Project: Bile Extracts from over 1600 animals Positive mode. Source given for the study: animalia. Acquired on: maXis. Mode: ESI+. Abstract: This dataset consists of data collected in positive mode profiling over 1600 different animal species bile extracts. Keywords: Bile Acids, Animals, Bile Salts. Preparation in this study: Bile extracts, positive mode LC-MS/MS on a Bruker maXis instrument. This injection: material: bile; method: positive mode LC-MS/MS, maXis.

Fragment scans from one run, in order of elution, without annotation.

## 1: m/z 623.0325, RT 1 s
  125.9899 4
  204.9762 5
  269.9389 6
  287.9491 6
  289.9407 9
  329.9585 4
  331.9518 12
  333.9486 4
  351.9596 11
  373.9606 7
  391.9736 4
  393.9689 21
  395.9631 5
  413.9769 15
  415.9734 18
  455.9856 24
  457.9831 8
  475.9908 24
  477.9893 44
  478.9894 6
  540.0045 100
  541.0087 15
  558.0176 33
  559.0176 5
  623.0324 100

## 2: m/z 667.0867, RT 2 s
  246.0381 4
  477.9795 10
  484.8668 4
  540.0007 13
  542.0156 6
  621.8832 7
  622.0244 100
  623.0341 14
  623.9752 5
  624.0283 10

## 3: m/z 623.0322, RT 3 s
  269.9373 5
  289.9442 7
  291.9403 5
  331.9506 13
  351.9591 9
  353.9451 5
  393.9704 23
  413.9793 15
  415.9713 14
  416.9628 4
  455.9882 21
  456.9885 4
  457.9860 7
  475.9933 23
  477.9901 38
  478.9748 5
  540.0057 96
  541.0051 16
  558.0135 31
  623.0339 100

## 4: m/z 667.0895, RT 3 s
  539.9984 14
  621.8414 4
  621.9382 15
  622.0334 100
  622.9763 5
  623.0365 13

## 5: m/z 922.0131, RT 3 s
  270.0508 4
  301.1359 6
  922.0212 100

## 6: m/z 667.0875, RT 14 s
  106.9466 23
  120.0033 10
  122.9216 37
  158.9629 23
  169.9877 19
  174.9356 21
  176.9252 9
  185.9571 46
  187.9622 11
  191.0739 58
  201.9294 13
  207.0520 16
  216.9195 14
  226.9483 38
  237.9660 12
  242.9247 47
  258.8952 38
  269.9881 10
  305.9552 25
  316.9762 10
  321.9357 13
  327.0604 9
  338.0722 10
  346.9879 10
  539.9875 9
  540.0150 15
  622.0303 100
  623.0087 10

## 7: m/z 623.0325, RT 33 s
  204.9721 5
  269.9334 8
  287.9449 5
  289.9198 5
  289.9435 5
  291.9380 8
  311.9502 7
  329.9612 7
  331.9493 12
  333.9550 5
  351.9586 11
  353.9492 7
  354.9399 4
  393.9680 29
  395.9593 6
  413.9775 18
  414.9676 6
  415.9649 15
  416.9687 5
  455.9866 22
  457.9822 12
  475.9923 26
  477.9922 49
  478.9806 7
  540.0061 100
  541.0110 19
  558.0178 31
  623.0310 98

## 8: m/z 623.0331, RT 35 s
  269.9347 6
  274.9356 4
  287.9514 5
  289.9431 8
  290.9319 6
  309.9501 7
  329.9495 4
  331.9498 10
  333.9447 5
  349.9556 4
  351.9579 10
  352.9453 5
  353.9482 6
  373.9642 6
  393.9701 30
  395.9759 5
  413.9760 13
  415.9747 18
  416.9541 4
  455.9878 24
  457.9827 7
  475.9933 36
  477.9886 45
  478.9762 9
  540.0049 100
  541.0069 10
  558.0176 45
  623.0344 82

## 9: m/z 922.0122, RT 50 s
  258.1130 5
  386.0741 6
  466.0766 4
  734.1217 5
  916.1627 4
  922.0187 100

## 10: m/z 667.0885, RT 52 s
  217.0621 5
  261.1170 4
  393.9659 4
  477.9959 6
  539.9850 5
  540.0274 6
  621.9471 13
  622.0306 100
  623.0164 9
  623.0500 13

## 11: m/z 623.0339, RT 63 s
  287.9489 4
  289.9449 8
  290.9331 5
  291.9374 5
  331.9515 14
  351.9591 11
  353.9516 7
  393.9683 18
  395.9723 4
  413.9782 15
  415.9711 14
  455.9873 21
  457.9799 8
  475.9971 22
  477.9871 37
  478.9839 5
  540.0067 100
  541.0112 10
  558.0146 38
  559.0197 5
  623.0342 78

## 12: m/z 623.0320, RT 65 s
  125.9919 6
  204.9737 5
  269.9319 5
  287.9486 5
  289.9404 8
  292.9249 5
  329.9589 8
  331.9506 18
  333.9579 5
  351.9619 11
  354.9419 5
  373.9674 5
  391.9754 6
  393.9676 26
  395.9690 6
  413.9724 17
  415.9723 19
  455.9880 24
  457.9841 8
  475.9984 27
  477.9896 48
  478.9835 7
  494.0089 4
  540.0077 100
  541.0096 16
  558.0182 39
  559.0142 7
  623.0305 100

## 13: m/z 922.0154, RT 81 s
  354.1070 5
  581.1223 5
  712.9768 4
  922.0090 100

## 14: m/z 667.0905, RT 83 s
  477.9831 6
  540.0152 12
  558.0155 5
  621.8970 5
  622.0336 100
  622.9521 6
  623.0273 21
  624.0057 4

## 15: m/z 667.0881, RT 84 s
  540.0065 19
  622.0336 100
  623.0280 17

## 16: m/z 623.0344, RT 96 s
  125.9875 5
  245.9381 6
  269.9390 5
  287.9495 5
  289.9411 8
  329.9510 5
  331.9474 10
  333.9500 5
  351.9597 11
  353.9534 6
  373.9629 7
  393.9686 27
  413.9745 22
  415.9713 19
  455.9875 23
  457.9847 9
  475.9938 27
  477.9907 40
  478.9848 5
  540.0053 99
  541.0011 11
  558.0161 34
  559.0291 4
  623.0330 100

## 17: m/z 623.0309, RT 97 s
  247.9318 4
  269.9351 5
  287.9438 4
  289.9439 5
  290.9279 6
  291.9314 4
  309.9497 5
  329.9495 5
  331.9538 13
  349.9604 4
  351.9606 11
  353.9554 7
  391.9706 4
  393.9715 21
  395.9635 5
  413.9770 14
  415.9733 15
  455.9873 22
  457.9753 6
  475.9936 24
  477.9880 39
  478.9820 5
  540.0050 100
  541.0065 11
  558.0121 32
  559.0226 4
  623.0308 86

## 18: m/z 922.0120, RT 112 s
  219.0540 4
  219.0756 5
  273.0508 4
  422.1265 4
  671.0846 3
  689.0688 3
  753.1838 4
  789.9865 7
  790.9697 4
  922.0153 100

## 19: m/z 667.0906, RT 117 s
  540.0016 12
  621.8759 6
  621.9262 10
  622.0292 100
  623.0253 13

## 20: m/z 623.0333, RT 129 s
  269.9360 5
  287.9468 5
  289.9411 8
  309.9511 5
  311.9500 5
  329.9577 7
  331.9517 12
  333.9532 5
  351.9566 10
  353.9587 5
  373.9643 5
  393.9706 22
  395.9691 4
  411.9796 4
  413.9801 18
  415.9726 15
  455.9864 26
  457.9851 7
  475.9939 25
  477.9886 42
  478.9677 5
  540.0060 100
  541.0029 10
  558.0163 33
  623.0304 83

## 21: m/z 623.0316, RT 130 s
  204.9720 5
  245.9371 5
  287.9395 8
  289.9442 11
  290.9284 6
  291.9361 5
  309.9467 5
  329.9608 5
  331.9494 16
  333.9496 5
  351.9568 9
  353.9554 6
  373.9595 6
  393.9695 25
  395.9641 5
  413.9769 20
  415.9687 14
  416.9537 5
  455.9862 20
  457.9867 7
  475.9935 24
  477.9890 46
  478.9967 6
  540.0056 100
  541.0087 15
  558.0176 44
  559.0162 8
  623.0320 95

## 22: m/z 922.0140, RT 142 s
  380.1460 5
  394.0765 4
  396.1049 4
  412.0211 4
  462.2108 5
  494.0869 5
  546.2434 4
  686.0796 4
  691.1196 4
  790.0000 4
  922.0135 100

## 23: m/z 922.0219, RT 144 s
  231.0722 7
  338.0789 5
  364.0819 5
  401.1458 5
  487.1849 4
  543.1966 5
  544.1018 5
  696.2487 7
  922.0121 100

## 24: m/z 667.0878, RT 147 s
  253.0533 5
  272.1268 4
  413.9849 4
  462.1068 4
  539.9695 4
  540.0131 10
  558.0307 5
  622.0249 100
  622.9568 6
  623.0413 20

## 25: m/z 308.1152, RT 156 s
  95.0521 4
  95.0838 11
  108.0111 4
  109.0998 30
  110.1072 5
  119.0829 4
  123.0757 36
  124.0782 8
  126.0211 45
  137.0950 100
  138.0978 15
  147.0814 9
  155.0272 8
  165.0913 65
  166.0854 7
  262.1083 17

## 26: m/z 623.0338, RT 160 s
  125.9882 4
  204.9736 5
  274.9326 4
  287.9525 4
  331.9562 15
  333.9451 4
  351.9530 8
  353.9561 7
  373.9648 7
  393.9677 25
  395.9635 6
  413.9745 15
  415.9725 14
  455.9852 21
  457.9818 9
  475.9904 24
  477.9910 33
  478.9911 5
  540.0065 100
  541.0091 11
  558.0165 30
  623.0324 85

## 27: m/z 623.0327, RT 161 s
  204.9749 4
  289.9430 8
  290.9236 5
  329.9516 5
  331.9489 14
  333.9495 4
  349.9610 5
  351.9545 7
  353.9551 5
  371.9681 5
  373.9656 5
  391.9722 5
  393.9684 23
  394.9667 4
  395.9600 5
  413.9772 17
  414.9615 4
  415.9717 16
  455.9885 23
  457.9838 6
  475.9937 30
  477.9912 44
  478.9771 5
  540.0048 100
  541.0055 15
  558.0172 40
  559.0163 5
  623.0311 99

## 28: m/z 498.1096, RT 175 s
  126.0217 7
  182.0475 5
  196.0747 8
  197.0796 100
  198.0832 15
  215.1062 6
  234.0782 10
  260.0798 4
  277.0305 25

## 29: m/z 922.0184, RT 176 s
  204.0873 4
  236.0954 4
  340.0757 3
  374.0539 9
  379.1062 4
  384.0685 3
  515.1077 4
  789.9620 4
  922.0131 100

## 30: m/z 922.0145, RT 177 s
  135.0645 5
  176.9736 5
  186.0591 5
  204.0839 5
  347.1232 4
  362.0624 12
  374.0412 6
  387.2002 5
  662.2340 6
  922.0151 100

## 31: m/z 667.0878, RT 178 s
  115.0622 5
  390.0819 4
  400.1079 4
  441.1543 4
  477.9726 7
  501.2549 4
  540.0001 12
  621.8804 5
  622.0228 100
  623.0298 14
  624.0256 4

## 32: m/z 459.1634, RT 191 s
  126.0177 5
  175.1141 5
  198.0630 5
  209.0699 5
  223.0311 4
  224.0908 6
  226.1079 8
  234.0784 5
  237.1039 4
  252.0873 100
  253.0942 10
  262.0734 6
  269.0497 4
  269.1111 77
  270.1001 72
  271.0968 14
  297.0972 5
  310.1764 5
  311.1623 4
  315.1273 4
  316.1529 5
  320.0511 5
  330.0276 7
  338.0568 11
  348.0387 23
  371.0364 4
  388.0576 5
  398.0922 8

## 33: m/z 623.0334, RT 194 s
  287.9410 5
  289.9439 9
  309.9559 4
  331.9532 13
  351.9601 12
  353.9601 5
  373.9628 5
  393.9690 20
  413.9791 14
  415.9707 12
  455.9873 17
  457.9853 7
  475.9923 24
  477.9901 41
  478.9703 6
  540.0042 100
  541.0153 13
  558.0157 30
  623.0342 80

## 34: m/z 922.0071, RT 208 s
  146.1579 8
  185.1718 7
  344.1060 7
  360.0782 5
  366.1280 6
  369.1357 5
  370.0703 5
  521.1593 7
  581.2607 5
  617.1292 5
  623.2509 5
  774.3380 8
  783.3827 6
  873.1570 5
  922.0126 100

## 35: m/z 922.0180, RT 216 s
  129.0961 5
  130.0596 5
  136.0830 5
  150.0479 5
  161.9450 5
  187.1322 5
  229.0677 5
  235.1094 5
  240.1231 6
  282.1379 5
  293.1340 5
  299.1282 5
  312.1125 4
  360.1569 4
  384.1425 6
  398.0439 4
  411.1534 6
  443.2662 5
  447.2286 4
  496.0729 4
  497.2074 4
  551.2100 4
  586.1794 5
  789.9625 5
  792.0007 5
  922.0151 100

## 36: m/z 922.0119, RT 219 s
  129.0995 6
  147.1140 6
  193.0706 5
  217.1537 5
  218.1327 5
  258.0873 6
  267.1498 5
  277.0920 5
  284.1629 5
  302.1339 6
  359.1155 6
  367.1856 5
  393.1797 5
  411.2610 6
  490.3275 7
  507.2763 7
  508.2097 5
  530.1899 6
  559.1049 6
  609.2751 7
  772.9175 5
  780.3756 5
  789.9258 8
  922.0067 100

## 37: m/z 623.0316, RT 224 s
  125.9891 5
  204.9744 4
  269.9346 5
  274.9341 4
  289.9429 7
  290.9241 5
  291.9384 5
  329.9488 5
  331.9510 12
  333.9476 5
  351.9605 12
  353.9532 7
  371.9642 4
  373.9643 6
  393.9698 28
  395.9685 5
  413.9814 16
  415.9729 16
  455.9876 21
  457.9814 7
  475.9914 21
  477.9894 38
  478.9971 4
  486.3702 4
  540.0070 100
  541.0051 12
  558.0170 31
  623.0303 90

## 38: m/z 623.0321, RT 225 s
  269.9347 6
  289.9442 5
  290.9200 6
  291.9381 5
  329.9580 5
  331.9496 14
  349.9701 4
  351.9540 8
  352.9434 7
  353.9535 4
  373.9687 5
  393.9650 24
  413.9775 18
  415.9715 13
  455.9864 19
  457.9814 7
  468.3618 5
  475.9944 25
  477.9894 39
  478.9916 7
  486.3700 16
  487.3688 5
  540.0053 96
  541.0100 14
  558.0173 34
  566.3091 5
  623.0323 100

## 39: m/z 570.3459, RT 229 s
  103.0531 5
  110.0675 6
  116.0624 5
  126.0233 5
  129.0987 7
  130.0605 6
  185.1668 6
  197.0662 5
  215.1335 6
  225.1208 87
  226.1226 15
  229.1588 13
  243.1344 100
  244.1337 8
  314.2028 16
  342.1388 9
  342.2000 45
  343.2014 12
  447.2344 6
  486.3757 7
  488.2803 5

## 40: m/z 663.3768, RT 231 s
  192.1106 26
  265.1038 4
  327.1091 8
  472.3342 10
  473.3135 5
  490.3367 44
  491.1745 7
  491.3475 15
  508.3561 76
  509.3568 25
  510.3637 6
  526.3636 100
  527.3629 29
  528.3713 8
  539.9869 4
  621.9296 8
  622.0281 67
  627.3579 12
  645.3491 6
  646.3840 6

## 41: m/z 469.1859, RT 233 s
  129.0672 4
  143.0841 5
  147.1145 5
  159.1182 5
  183.1024 5
  277.2005 4
  285.1889 4
  295.1970 4
  313.2136 4
  353.2117 4
  371.2147 18
  372.2221 8
  389.1241 4
  389.2275 100
  390.2321 11
  407.2377 12
  430.2650 6
  431.2638 5

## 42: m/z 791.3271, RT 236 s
  127.0368 5
  185.0913 5
  209.1281 4
  211.1430 5
  227.1747 6
  251.1427 4
  260.9569 4
  261.0369 100
  262.0503 8
  297.2205 5
  323.2356 5
  362.2813 5
  379.2538 8
  379.2965 20
  380.2865 6
  397.2464 4
  397.3127 16
  398.2551 4
  398.3085 5
  415.3100 5
  657.3413 14
  658.3203 9
  675.3382 16
  676.3541 8
  693.3519 7
  694.3785 8
  711.3843 5

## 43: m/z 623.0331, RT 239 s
  125.9907 4
  289.9430 6
  291.9360 4
  331.9541 11
  351.9586 9
  353.9569 5
  373.9638 5
  393.9681 24
  413.9759 14
  415.9724 14
  455.9871 22
  457.9831 5
  475.9937 22
  477.9898 39
  478.9910 5
  540.0057 96
  541.0071 13
  558.0178 34
  559.0186 4
  623.0325 100

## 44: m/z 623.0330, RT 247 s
  269.9344 4
  289.9424 8
  290.9275 4
  331.9539 12
  351.9585 7
  353.9535 5
  393.9699 24
  413.9750 15
  415.9718 14
  455.9862 17
  457.9823 7
  475.9935 25
  477.9889 39
  478.9831 6
  540.0056 100
  541.0093 11
  558.0176 33
  623.0319 98

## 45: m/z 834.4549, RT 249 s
  379.2955 4
  397.3073 9
  415.3195 85
  416.3222 27
  417.3221 5
  433.3294 100
  434.3316 25
  451.3423 20
  452.3452 7
  469.3496 28
  470.3509 8
  473.3242 32
  474.3263 9
  486.3787 13
  491.3352 54
  492.3389 12
  495.2743 9
  513.2836 19
  514.2917 5
  531.2972 9
  549.3057 9
  566.3325 13
  571.2870 25
  572.2923 9

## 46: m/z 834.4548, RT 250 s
  159.1012 4
  397.3075 13
  415.3199 96
  416.3242 30
  417.3233 5
  433.3297 100
  434.3334 31
  435.3416 4
  451.3398 20
  452.3487 7
  469.3502 33
  470.3588 9
  473.3203 39
  474.3250 14
  486.3808 13
  491.3350 53
  492.3373 16
  495.2752 11
  513.2852 20
  514.2907 7
  531.2982 10
  532.3047 4
  549.3135 13
  566.3341 14
  567.3425 5
  571.2901 29
  572.2952 10

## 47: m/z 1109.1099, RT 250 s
  415.3194 58
  416.3256 25
  433.3302 100
  434.3361 39
  451.3421 33
  469.3504 54
  470.3545 15
  473.3242 25
  486.3819 20
  491.3320 23
  495.2726 15
  513.2872 34
  531.2976 22
  549.3090 32
  566.3358 54
  567.3391 15
  571.2907 45
  572.2974 15
  937.6970 54
  938.6988 32
  959.6819 13
  1017.6589 86
  1018.6608 57
  1019.6714 24
  1039.6398 47
  1040.6417 30
  1041.6558 14
  1097.6012 12

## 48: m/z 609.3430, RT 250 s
  159.1023 9
  227.1797 4
  253.1944 22
  255.2088 4
  281.2225 4
  379.2956 11
  397.3064 32
  398.3071 7
  415.3189 100
  416.3238 33
  433.3302 37
  434.3302 10

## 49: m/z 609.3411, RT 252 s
  159.1051 6
  215.1800 7
  227.1794 5
  253.1906 18
  281.2191 9
  361.2806 5
  379.2957 9
  397.3083 37
  398.3134 9
  415.3187 100
  416.3245 25
  417.3260 5
  433.3291 40
  434.3380 11

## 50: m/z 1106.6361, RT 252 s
  415.3196 64
  416.3233 19
  433.3287 91
  434.3293 35
  451.3391 43
  452.3420 15
  469.3499 61
  470.3529 16
  473.3201 25
  486.3783 24
  491.3336 23
  513.2820 41
  531.3005 24
  549.3101 40
  566.3336 51
  567.3337 21
  571.2904 46
  572.2928 16
  919.6891 16
  937.6995 60
  938.7029 39
  999.6403 19
  1017.6590 100
  1018.6639 59
  1019.6684 26
  1039.6415 53
  1040.6472 35
  1097.6090 20

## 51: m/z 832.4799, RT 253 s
  397.3104 12
  415.3189 89
  416.3241 26
  433.3298 100
  434.3349 29
  435.3390 4
  451.3412 22
  452.3468 6
  469.3545 35
  470.3565 11
  473.3238 33
  474.3255 10
  486.3798 15
  491.3320 47
  492.3348 13
  495.2777 10
  496.2812 5
  513.2855 20
  514.2931 6
  531.2972 9
  549.3098 11
  566.3328 13
  571.2907 25
  572.2943 7
